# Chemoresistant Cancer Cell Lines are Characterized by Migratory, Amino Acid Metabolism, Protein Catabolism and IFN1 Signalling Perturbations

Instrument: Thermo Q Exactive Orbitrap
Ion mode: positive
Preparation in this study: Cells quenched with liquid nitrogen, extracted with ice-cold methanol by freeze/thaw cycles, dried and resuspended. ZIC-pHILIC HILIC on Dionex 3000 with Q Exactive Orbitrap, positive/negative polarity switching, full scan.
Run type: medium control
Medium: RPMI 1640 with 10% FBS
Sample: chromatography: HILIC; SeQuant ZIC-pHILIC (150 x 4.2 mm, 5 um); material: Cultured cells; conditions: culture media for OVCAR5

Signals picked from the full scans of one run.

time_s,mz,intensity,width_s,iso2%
1721,357.8369,6.2e5,9,-
1723,270.9020,1.0e6,33,-
1723,313.8471,1.5e6,55,-
1725,228.9109,1.0e6,32,-
1726,147.0260,2.5e6,47,-
1726,151.8615,1.6e6,123,-
1727,147.0292,1.8e6,69,-
1727,337.8071,9.2e5,13,-
1729,133.9596,1.0e6,39,-
1729,148.9873,9.4e5,8,-
1731,476.3292,1.2e6,43,-
1732,324.8656,1.1e6,11,-
1732,383.2174,7.5e5,8,-
1733,317.8437,9.7e5,26,-
1734,322.8278,1.2e6,34,-
1734,131.9615,2.6e6,58,-
1734,419.0563,1.8e6,58,-
1735,331.1268,1.4e6,38,-
1736,210.8987,1.8e6,102,-
1738,331.8132,2.7e6,111,-
1738,315.8453,1.7e6,38,-
1738,498.4014,1.1e6,24,-
1738,404.7777,7.7e5,10,-
1740,104.9589,2.3e6,70,-
1740,129.9580,1.2e6,30,-
1741,268.9043,1.4e6,49,-
1742,246.8762,3.3e6,89,-
1743,105.9575,1.1e6,29,-
1743,359.8349,9.8e5,18,-
1744,214.0906,1.0e6,16,-
1744,426.7402,6.7e5,6,-
1744,146.9575,3.0e6,5,-
1744,133.9596,1.3e6,33,-
1744,270.9022,1.1e6,7,-
1746,145.8689,1.3e6,24,-
1746,144.1028,1.2e6,13,-
1747,335.8089,2.6e6,71,-
1748,322.8671,1.1e6,52,-
1748,153.8593,8.6e5,11,-
1749,146.9352,2.2e6,40,-
1750,453.8464,9.0e5,10,-
1751,92.0582,7.2e5,71,-
1751,120.9823,7.1e5,9,-
1752,270.9024,9.9e5,10,-
1753,146.9568,2.2e6,8,-
1753,215.0354,1.2e6,61,-
1754,515.2655,1.6e6,55,-
1755,372.7506,7.9e5,7,-
1755,420.7463,1.1e6,14,-
1755,356.2787,1.0e6,6,-
1755,351.2503,9.8e5,9,-
1755,121.9619,6.7e5,9,-
1759,242.7920,8.5e5,17,-
1761,498.4015,8.2e5,19,-
1763,145.8664,1.0e6,14,-
1763,145.0175,8.4e5,7,-
1764,145.0077,3.1e6,11,-
1765,212.8971,1.7e6,124,-
1765,337.8066,9.9e5,8,-
1765,370.7532,6.8e5,10,-
1766,374.7491,6.9e5,10,-
1767,400.2437,7.3e5,8,-
1768,476.3296,9.9e5,7,-
1768,515.2648,8.9e5,6,-
1771,235.9221,1.7e6,6,-
1772,129.9580,9.6e5,42,-
1773,420.7462,1.2e6,59,-
1775,424.7419,2.2e6,79,-
1775,144.1058,9.3e5,10,-
1775,146.9998,3.2e6,10,-
1776,331.1268,8.8e5,17,-
1776,92.0588,6.8e5,5,-
1781,476.3294,5.7e5,10,-
1782,145.0103,1.1e6,5,-
1784,146.9642,1.6e6,4,-
1785,147.0256,1.4e6,5,-
1786,337.8067,9.9e5,17,-
1787,233.9389,1.2e6,45,-
1787,105.9574,8.3e5,24,-
1788,145.0277,3.2e6,76,-
1788,144.1022,1.5e6,20,-
1788,233.9241,1.1e6,5,-
1788,373.2341,7.7e5,5,-
1789,426.7399,9.4e5,15,-
1790,391.2840,9.9e5,17,-
1790,287.8153,5.8e5,6,-
1791,146.9961,2.5e6,12,-
1791,153.8593,1.1e6,49,-
1791,235.8733,8.3e5,5,-
1791,515.6741,7.3e5,6,-
1791,240.7937,6.3e5,31,-
1792,233.9599,8.3e5,9,-
1792,278.9301,7.5e5,8,-
1795,422.7440,2.0e6,97,-
1796,511.6777,1.1e6,28,-
1796,145.0152,8.4e5,11,-
1797,144.9581,2.8e6,9,-
1798,195.1229,6.4e5,31,-
1799,235.9221,1.6e6,6,-
1799,331.1270,6.3e5,19,-
1800,513.6754,1.0e6,55,-
1801,426.7395,8.3e5,15,-
1801,591.6444,6.5e5,9,-
1802,233.9537,9.6e5,11,-
1802,145.0149,7.1e5,6,-
1803,383.2169,7.4e5,7,-
1804,146.9571,2.3e6,9,-
1805,515.6734,5.9e5,10,-
1805,505.7128,5.7e5,7,-
1806,145.8696,1.1e6,10,-
1806,144.1023,1.0e6,13,-
1806,356.2789,7.0e5,15,-
1806,419.7733,6.1e5,7,-
1807,227.1850,5.6e5,11,-
1809,144.9592,3.2e6,6,-
1809,387.2485,6.6e5,10,-
1809,329.8450,6.6e5,7,-
1809,337.8071,5.0e5,7,-
1810,146.9607,2.1e6,5,-
1810,291.0953,5.9e5,15,-
1811,233.9241,1.4e6,13,-
1814,145.0251,1.9e6,26,-
1815,235.9374,1.2e6,11,-
1816,511.6773,8.8e5,40,-
1816,146.9992,1.6e6,11,-
1817,145.0090,1.2e6,11,-
1818,146.9865,2.6e6,8,-
1818,287.8146,6.5e5,9,-
1819,224.9143,5.8e5,8,-
1820,595.6401,6.8e5,25,-
1820,426.7398,6.7e5,13,-
1821,383.2174,7.3e5,17,-
1821,106.9569,6.0e5,5,-
1821,105.9574,5.9e5,5,-
1825,146.9961,2.6e6,24,-
1825,233.9464,8.5e5,8,-
1825,235.9450,5.8e5,12,-
1826,147.0031,1.9e6,21,-
1827,146.9604,2.4e6,8,-
1827,515.6737,8.4e5,17,-
1827,233.8759,8.2e5,5,-
1827,373.2336,6.9e5,18,-
1827,235.8739,6.5e5,6,-
1828,240.7938,7.1e5,16,-
1828,279.1591,5.5e5,8,-
1829,235.9221,1.4e6,10,-
1830,92.0583,6.1e5,16,-
1832,276.7278,8.5e5,22,-
1833,145.0077,1.5e6,9,-
1833,144.1030,1.1e6,8,-
1833,145.8694,8.9e5,36,-
1833,149.0229,6.6e5,35,-
1834,106.9570,6.2e5,29,-
1835,426.7400,6.0e5,10,-
1836,391.2841,8.2e5,45,-
1837,233.9391,1.1e6,5,-
1837,146.9350,9.7e5,51,-
1839,151.0966,4.7e5,8,-
1840,331.1267,7.4e5,6,-
1840,702.4958,5.9e5,19,-
1841,147.0290,1.0e6,31,-
1841,146.9560,8.6e5,7,-
1843,144.1046,8.4e5,4,-
1843,144.9516,5.2e5,16,-
1844,224.9143,5.4e5,8,-
1845,144.9657,2.8e6,18,-
1845,419.7726,8.7e5,23,-
1845,351.7517,6.4e5,7,-
1846,383.2174,8.8e5,22,-
1846,279.1590,5.9e5,11,-
1846,100.1120,5.5e5,15,-
1847,227.1876,6.4e5,14,-
1847,104.0706,5.1e5,10,-
1850,144.9585,2.6e6,10,-
1850,146.9632,1.3e6,16,-
1850,144.1027,7.5e5,9,-
1851,147.0260,1.3e6,17,-
1851,233.9388,1.1e6,21,-
1851,287.8151,6.8e5,19,-
1851,151.0967,5.9e5,7,-
1853,147.0052,1.2e6,7,-
1854,212.1055,6.6e5,5,-
1857,146.9998,2.1e6,9,-
1857,419.7729,8.6e5,17,-
1858,144.9665,2.5e6,14,-
1858,146.9642,1.1e6,13,-
1858,400.2443,9.5e5,25,-
1858,229.1814,7.8e5,34,-
1858,329.8452,6.0e5,20,-
1859,340.7821,6.9e5,30,-
1860,233.9537,6.0e5,10,-
1860,105.9576,4.8e5,9,-
1862,104.0705,4.9e5,6,-
1864,145.0143,5.5e5,7,-
1866,215.0353,9.8e5,9,-
1866,287.8149,5.1e5,17,-
1866,682.5191,4.8e5,12,-
1867,146.9598,2.9e6,10,-
1867,233.8754,1.0e6,9,-
1867,508.7062,8.4e5,17,-
